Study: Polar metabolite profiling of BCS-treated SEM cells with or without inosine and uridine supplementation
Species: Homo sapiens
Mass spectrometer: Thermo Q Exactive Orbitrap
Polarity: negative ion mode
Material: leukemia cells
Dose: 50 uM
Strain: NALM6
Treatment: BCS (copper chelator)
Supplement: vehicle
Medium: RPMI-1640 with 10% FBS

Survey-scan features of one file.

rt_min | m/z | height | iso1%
0.42 | 94.981 | 3.5e6 | -
1.16 | 94.981 | 3.4e6 | -
1.80 | 94.981 | 3.7e6 | -
1.85 | 883.539 | 1.9e6 | 47
1.87 | 886.558 | 3.5e6 | 40
1.89 | 325.184 | 6.3e6 | -
1.91 | 283.264 | 1.3e7 | 20
1.93 | 255.233 | 1.9e7 | 15
1.93 | 227.202 | 2.2e6 | -
1.95 | 311.169 | 4.0e6 | -
1.97 | 885.554 | 6.8e6 | -
1.97 | 788.549 | 3.3e6 | 42
1.97 | 820.574 | 2.8e6 | 55
1.99 | 423.020 | 3.1e6 | -
1.99 | 224.003 | 2.3e6 | -
1.99 | 749.192 | 2.2e6 | 36
1.99 | 766.544 | 2.2e6 | 54
1.99 | 297.153 | 2.0e6 | -
2.01 | 379.007 | 6.1e8 | 17
2.01 | 226.018 | 1.7e8 | 9
2.01 | 847.005 | 1.1e8 | 38
2.01 | 242.013 | 3.1e7 | 10
2.01 | 332.006 | 9.9e6 | -
2.01 | 454.968 | 9.3e6 | 18
2.01 | 349.009 | 7.4e6 | 16
2.01 | 94.114 | 5.5e6 | -
2.01 | 276.987 | 3.5e6 | -
2.01 | 275.979 | 3.3e6 | -
2.01 | 347.034 | 2.6e6 | -
2.01 | 248.080 | 2.1e6 | 35
2.03 | 422.996 | 6.7e8 | 20
2.03 | 333.014 | 8.2e7 | 15
2.03 | 306.985 | 5.3e7 | 13
2.03 | 350.975 | 4.4e7 | 15
2.03 | 364.988 | 6.5e6 | 20
2.03 | 265.029 | 5.3e6 | -
2.03 | 420.033 | 2.9e6 | -
2.03 | 259.984 | 2.4e6 | -
2.05 | 153.998 | 1.1e8 | 7
2.05 | 152.990 | 1.3e7 | 5
2.06 | 212.003 | 2.0e6 | -
2.08 | 408.981 | 7.3e6 | -
2.08 | 180.014 | 3.9e6 | -
2.08 | 832.987 | 2.1e6 | 38
2.10 | 260.992 | 3.0e6 | 15
2.12 | 157.124 | 4.4e6 | -
2.12 | 374.245 | 2.5e6 | 29
2.12 | 274.003 | 1.9e6 | -
2.16 | 242.177 | 1.3e7 | 14
2.16 | 192.050 | 6.4e6 | 11
2.16 | 333.092 | 5.1e6 | -
2.16 | 258.008 | 3.1e6 | 12
2.22 | 143.109 | 2.0e6 | -
2.26 | 94.981 | 3.8e6 | -
2.26 | 228.161 | 3.4e6 | 17
2.29 | 214.146 | 2.0e6 | 11
2.31 | 115.078 | 2.0e6 | -
2.37 | 259.031 | 1.4e7 | 5
2.39 | 135.058 | 3.4e7 | 8
2.39 | 661.057 | 4.6e6 | 33
2.39 | 148.995 | 2.9e6 | -
2.39 | 192.013 | 2.6e6 | 11
2.39 | 121.042 | 2.1e6 | -
2.39 | 165.068 | 2.1e6 | 14
2.41 | 155.987 | 8.8e6 | 6
2.41 | 703.999 | 6.3e6 | 34
2.41 | 236.003 | 4.7e6 | 13
2.41 | 129.057 | 3.1e6 | -
2.41 | 237.052 | 2.2e6 | 12
2.41 | 277.029 | 2.0e6 | 20
2.52 | 259.533 | 4.0e6 | -
2.56 | 381.981 | 2.7e6 | 18
2.68 | 646.987 | 5.6e6 | 34
2.68 | 106.042 | 3.2e6 | -
2.68 | 222.982 | 2.1e6 | 8
2.72 | 366.970 | 2.3e6 | -
2.75 | 178.993 | 1.3e7 | 7
2.77 | 148.995 | 7.9e6 | 8
2.77 | 353.049 | 1.9e6 | 21
2.79 | 110.992 | 5.1e6 | -
2.79 | 460.904 | 2.9e6 | -
2.79 | 121.031 | 2.0e6 | -
2.81 | 138.987 | 4.7e6 | -
2.85 | 126.970 | 8.4e6 | -
2.89 | 458.909 | 1.4e7 | 17
2.93 | 426.937 | 2.4e8 | 17
2.93 | 365.975 | 9.4e6 | 13
2.95 | 338.958 | 6.7e6 | 14
2.95 | 135.987 | 2.2e6 | -
2.98 | 228.951 | 1.4e7 | -
2.98 | 382.947 | 3.6e6 | -
2.98 | 151.982 | 2.1e6 | -
3.00 | 110.992 | 2.4e7 | -
3.02 | 822.913 | 8.5e6 | 38
3.04 | 122.992 | 2.4e7 | -
3.04 | 292.964 | 1.2e7 | -
3.04 | 156.960 | 4.0e6 | -
3.04 | 155.968 | 2.4e6 | -
3.06 | 289.954 | 3.3e6 | -
3.06 | 492.932 | 3.0e6 | -
3.08 | 184.962 | 7.7e7 | 7
3.08 | 126.970 | 1.4e7 | 6
3.08 | 87.885 | 5.0e6 | -
3.10 | 170.959 | 1.9e6 | -
3.12 | 824.910 | 2.5e6 | 32
3.16 | 410.960 | 5.0e6 | -
3.16 | 136.005 | 2.3e6 | -
3.18 | 154.964 | 3.5e7 | -
3.18 | 142.964 | 4.9e6 | -
3.18 | 277.944 | 2.5e6 | -
3.19 | 110.992 | 4.5e7 | -
3.19 | 123.010 | 3.3e6 | -
3.19 | 87.996 | 2.6e6 | -
3.19 | 152.985 | 2.2e6 | -
3.19 | 257.951 | 2.2e6 | -
3.21 | 258.008 | 2.6e6 | -
3.21 | 291.956 | 2.0e6 | -
3.23 | 122.992 | 4.6e7 | -
3.23 | 257.959 | 3.8e6 | -
3.23 | 394.923 | 2.4e6 | -
3.23 | 153.990 | 2.1e6 | -
3.25 | 138.021 | 1.8e7 | -
3.25 | 138.993 | 2.2e6 | -
3.27 | 258.011 | 2.4e6 | -
3.33 | 153.990 | 2.0e6 | -
3.39 | 110.992 | 4.5e7 | -
3.39 | 151.982 | 7.5e6 | -
3.39 | 197.978 | 3.4e6 | -
3.39 | 395.007 | 3.1e6 | -
3.44 | 110.992 | 4.8e7 | -
3.44 | 106.997 | 4.3e6 | -
3.44 | 138.969 | 2.0e6 | -
3.44 | 241.974 | 1.9e6 | -
3.46 | 129.021 | 5.3e6 | -
3.46 | 87.997 | 4.2e6 | -
3.46 | 258.024 | 2.0e6 | -
3.46 | 229.016 | 2.0e6 | -
3.48 | 140.983 | 1.7e7 | -
3.48 | 258.088 | 4.0e6 | -
3.48 | 257.951 | 2.3e6 | -
3.50 | 124.995 | 1.1e7 | -
3.50 | 138.981 | 2.7e6 | -
3.50 | 189.980 | 2.0e6 | -
3.52 | 261.974 | 4.7e6 | -
3.54 | 234.985 | 2.5e6 | -
3.56 | 140.983 | 1.7e7 | -
3.58 | 307.003 | 3.3e6 | -
3.58 | 395.995 | 2.4e6 | -
3.58 | 88.107 | 2.0e6 | -
3.60 | 110.992 | 5.7e7 | -
3.60 | 229.959 | 5.1e6 | -
3.60 | 174.003 | 3.6e6 | -
3.62 | 152.990 | 2.4e8 | -
3.62 | 121.001 | 2.5e6 | -
3.64 | 197.987 | 1.5e8 | -
3.64 | 204.979 | 8.1e6 | 21
3.64 | 258.012 | 2.2e6 | -
3.64 | 170.992 | 2.1e6 | -
3.64 | 259.963 | 2.0e6 | -
3.64 | 233.977 | 1.9e6 | -
3.65 | 122.992 | 6.0e7 | -
3.65 | 87.885 | 1.7e7 | -
3.65 | 106.997 | 5.4e6 | -
3.65 | 257.955 | 3.9e6 | -
3.65 | 138.982 | 2.8e6 | -
3.65 | 164.990 | 2.7e6 | -
3.69 | 352.971 | 1.6e7 | -
3.69 | 258.004 | 5.4e6 | -
3.69 | 395.007 | 3.9e6 | -
3.69 | 134.008 | 3.8e6 | -
3.69 | 138.969 | 2.3e6 | -
3.69 | 229.975 | 1.9e6 | -
3.71 | 198.991 | 1.3e7 | -
3.71 | 107.992 | 8.0e6 | -
3.71 | 171.016 | 6.1e6 | -
3.71 | 258.088 | 4.7e6 | -
3.71 | 123.996 | 4.5e6 | -
3.71 | 197.481 | 3.4e6 | -
3.71 | 153.990 | 3.0e6 | -
3.71 | 152.985 | 2.9e6 | -
3.73 | 153.994 | 1.7e7 | -
3.73 | 94.996 | 4.8e6 | -
3.73 | 140.992 | 2.4e6 | -
3.73 | 200.984 | 2.2e6 | -
3.75 | 110.992 | 5.5e7 | 8
3.75 | 216.979 | 8.3e6 | -
3.75 | 226.009 | 6.3e6 | -
3.75 | 258.096 | 5.5e6 | -
3.75 | 228.997 | 3.5e6 | -
3.75 | 394.923 | 3.5e6 | -
3.75 | 395.015 | 3.3e6 | -
3.75 | 215.988 | 2.2e6 | -
3.77 | 350.975 | 1.7e8 | -
3.77 | 303.974 | 5.1e7 | -
3.77 | 256.974 | 4.8e6 | -
3.77 | 262.983 | 3.6e6 | -
3.79 | 257.981 | 3.1e9 | 14
3.79 | 275.979 | 6.2e7 | -
3.79 | 135.987 | 8.0e6 | -
3.81 | 110.993 | 5.1e7 | 8
3.81 | 242.982 | 1.9e7 | -
3.81 | 199.011 | 1.8e7 | -
3.81 | 232.993 | 5.0e6 | -
3.81 | 260.969 | 2.2e6 | -
3.83 | 173.008 | 2.6e6 | -
3.83 | 228.009 | 2.2e6 | -
3.85 | 87.885 | 1.9e7 | -
3.85 | 258.092 | 8.1e6 | -
3.85 | 277.975 | 7.7e6 | -
3.85 | 259.970 | 5.3e6 | -
3.85 | 82.996 | 3.1e6 | -
3.85 | 202.014 | 1.9e6 | -
3.87 | 199.983 | 8.9e6 | -
3.87 | 304.978 | 8.2e6 | -
3.87 | 185.970 | 5.4e6 | -
3.87 | 307.002 | 3.4e6 | -
3.87 | 207.983 | 2.6e6 | -
3.87 | 394.915 | 2.4e6 | -
3.87 | 155.977 | 2.0e6 | -
3.88 | 122.992 | 5.7e7 | -
3.88 | 232.974 | 2.8e7 | -
3.88 | 244.974 | 9.4e6 | -
3.88 | 257.869 | 8.5e6 | -
3.88 | 277.996 | 5.1e6 | -
3.88 | 153.990 | 2.8e6 | -
3.90 | 112.988 | 3.5e6 | -
3.90 | 229.999 | 2.1e6 | -
3.92 | 138.990 | 8.3e6 | -
3.92 | 123.988 | 3.3e6 | -
3.92 | 154.997 | 3.1e6 | -
3.92 | 258.011 | 2.6e6 | -
3.92 | 121.001 | 2.0e6 | -
3.94 | 139.991 | 2.9e7 | -
3.94 | 227.005 | 2.1e7 | -
3.94 | 170.996 | 1.1e7 | -
3.94 | 394.749 | 4.2e6 | -
3.94 | 152.985 | 3.1e6 | -
3.96 | 122.993 | 5.3e7 | -
3.96 | 228.979 | 5.9e6 | -
3.98 | 106.997 | 4.7e6 | -
3.98 | 153.990 | 3.1e6 | -
4.02 | 138.987 | 4.2e8 | -
4.02 | 110.992 | 5.5e7 | -
4.02 | 351.979 | 2.3e7 | -
4.02 | 213.992 | 1.7e7 | -
4.02 | 168.985 | 9.4e6 | -
4.02 | 171.989 | 7.8e6 | -
4.02 | 201.022 | 3.6e6 | -
4.04 | 261.974 | 4.5e6 | -
4.04 | 129.021 | 2.1e6 | -
4.06 | 87.885 | 2.1e7 | -
4.06 | 262.983 | 3.2e6 | -
4.06 | 258.025 | 2.1e6 | -
4.08 | 217.987 | 1.2e7 | -
4.08 | 172.024 | 1.0e7 | -
4.08 | 201.993 | 6.6e6 | -
4.08 | 261.989 | 2.6e6 | -
4.09 | 228.013 | 1.5e7 | -
4.09 | 230.982 | 9.2e6 | -
4.09 | 395.174 | 5.8e6 | -
4.09 | 162.003 | 5.2e6 | -
4.09 | 353.974 | 3.1e6 | -
4.09 | 305.978 | 2.3e6 | -
4.11 | 138.021 | 2.6e7 | 11
4.11 | 153.994 | 1.5e7 | -
4.11 | 151.982 | 9.6e6 | -
4.13 | 233.982 | 1.8e7 | -
4.13 | 184.024 | 3.2e6 | -
4.13 | 198.014 | 2.1e6 | -
4.15 | 258.088 | 4.3e6 | -
4.15 | 198.003 | 3.9e6 | -
4.15 | 241.974 | 2.4e6 | -
4.15 | 88.108 | 2.0e6 | -
4.17 | 110.992 | 5.1e7 | -
4.17 | 87.885 | 2.8e7 | -
4.17 | 261.980 | 2.6e7 | -
4.17 | 245.982 | 1.2e7 | -
4.17 | 87.884 | 9.0e6 | -
4.17 | 188.985 | 2.2e6 | -
4.19 | 169.993 | 1.4e8 | -
4.19 | 196.980 | 3.2e7 | -
4.19 | 193.008 | 1.1e7 | -
4.19 | 305.970 | 5.9e6 | -
4.19 | 152.986 | 3.6e6 | -
4.19 | 422.996 | 3.3e6 | -
4.19 | 154.995 | 2.8e6 | -
4.21 | 140.983 | 2.1e7 | -
4.21 | 94.996 | 5.7e6 | -
4.21 | 152.985 | 3.9e6 | -
4.21 | 812.923 | 3.3e6 | -
4.23 | 307.989 | 7.2e7 | -
4.23 | 394.756 | 6.1e6 | -
4.23 | 138.990 | 5.8e6 | -
4.23 | 395.995 | 3.1e6 | -
4.23 | 108.004 | 2.4e6 | -
4.25 | 124.000 | 7.7e6 | -
4.25 | 257.955 | 4.7e6 | -
4.25 | 168.047 | 2.5e6 | -
4.25 | 200.984 | 2.2e6 | -
4.25 | 176.985 | 1.9e6 | -
4.25 | 189.980 | 1.9e6 | -
4.27 | 153.994 | 1.3e7 | -
4.27 | 257.963 | 8.4e6 | -
4.27 | 394.930 | 7.4e6 | -
4.27 | 321.985 | 4.9e6 | -
4.27 | 225.997 | 4.3e6 | -
4.27 | 262.988 | 3.4e6 | -
4.27 | 214.996 | 3.2e6 | -
4.29 | 174.985 | 2.4e7 | 19
4.31 | 395.015 | 3.8e6 | -
4.31 | 153.990 | 3.2e6 | -
4.32 | 394.923 | 4.7e6 | -
4.32 | 197.978 | 4.1e6 | -
4.34 | 230.990 | 3.6e7 | -
4.34 | 260.987 | 2.9e7 | -
4.34 | 155.001 | 2.0e7 | 8
4.34 | 151.982 | 8.0e6 | -
4.34 | 309.984 | 7.3e6 | -
4.34 | 306.967 | 5.1e6 | -
4.34 | 212.985 | 4.5e6 | -
4.34 | 232.986 | 4.0e6 | -
4.36 | 200.018 | 2.6e7 | -
4.36 | 205.987 | 2.0e7 | -
4.36 | 155.994 | 1.4e7 | -
4.36 | 202.988 | 3.8e6 | -
4.36 | 138.982 | 3.0e6 | -
4.38 | 273.976 | 6.0e7 | -
4.38 | 261.996 | 7.1e6 | -
4.38 | 175.011 | 5.4e6 | -
4.38 | 394.915 | 3.4e6 | -
4.38 | 164.019 | 2.7e6 | -
4.40 | 257.873 | 7.6e6 | -
4.40 | 258.095 | 4.9e6 | -
4.40 | 139.987 | 4.0e6 | -
4.40 | 395.181 | 3.8e6 | -
4.40 | 286.971 | 2.6e6 | -
4.42 | 792.939 | 1.7e8 | 29
4.42 | 88.107 | 4.1e6 | -
4.42 | 307.004 | 4.0e6 | -
4.44 | 790.941 | 6.9e8 | -
4.44 | 87.885 | 3.3e7 | -
4.44 | 139.991 | 2.8e7 | 8
4.44 | 87.997 | 1.0e7 | -
4.44 | 258.000 | 8.7e6 | -
4.44 | 258.089 | 7.2e6 | -
4.44 | 395.169 | 5.6e6 | -
4.44 | 234.970 | 3.3e6 | -
4.44 | 243.985 | 2.7e6 | -
4.44 | 258.027 | 2.5e6 | -
4.44 | 139.031 | 2.1e6 | -
4.46 | 306.985 | 5.6e8 | -
4.46 | 153.998 | 2.8e8 | -
4.46 | 98.743 | 6.0e6 | -
4.46 | 106.997 | 4.4e6 | -
4.46 | 177.980 | 4.3e6 | -
4.46 | 235.978 | 2.9e6 | -
4.48 | 308.981 | 5.3e7 | -
4.48 | 276.988 | 3.0e7 | -
4.48 | 394.999 | 7.5e6 | -
4.48 | 301.011 | 6.7e6 | -
4.48 | 790.865 | 4.6e6 | -
4.48 | 189.993 | 3.4e6 | -
4.48 | 138.993 | 3.3e6 | -
4.48 | 175.983 | 3.1e6 | -
4.50 | 260.992 | 3.3e7 | -
4.50 | 231.983 | 2.5e7 | -
4.50 | 257.970 | 2.2e7 | -
4.50 | 153.994 | 1.6e7 | -
4.50 | 154.986 | 1.2e7 | -
4.50 | 274.980 | 9.2e6 | -
4.50 | 226.009 | 6.0e6 | -
4.50 | 214.988 | 4.5e6 | -
4.50 | 168.047 | 2.9e6 | -
4.50 | 215.988 | 1.9e6 | -
4.52 | 394.965 | 2.8e9 | 16
4.52 | 791.944 | 2.5e8 | -
4.52 | 257.995 | 2.4e7 | 12
4.52 | 203.995 | 8.3e6 | -
4.52 | 308.990 | 8.2e6 | -
4.52 | 212.018 | 3.3e6 | -
4.52 | 153.990 | 3.1e6 | -
4.52 | 88.106 | 2.5e6 | -
4.52 | 88.108 | 2.0e6 | -
4.54 | 151.982 | 1.0e7 | -
4.54 | 795.939 | 6.0e6 | -
4.54 | 138.990 | 5.4e6 | -
4.54 | 154.964 | 4.8e6 | -
4.54 | 258.007 | 3.1e6 | -
4.55 | 229.016 | 2.2e6 | -
4.57 | 394.987 | 1.7e7 | -
4.59 | 394.938 | 2.1e7 | -
4.59 | 257.959 | 5.8e6 | -
4.59 | 106.997 | 4.8e6 | -
4.59 | 394.923 | 3.9e6 | -
4.59 | 278.983 | 3.3e6 | -
4.59 | 584.977 | 3.2e6 | -
4.59 | 395.181 | 2.5e6 | -
4.59 | 257.939 | 1.9e6 | -
4.61 | 215.995 | 6.9e6 | -
4.61 | 398.956 | 6.0e6 | -
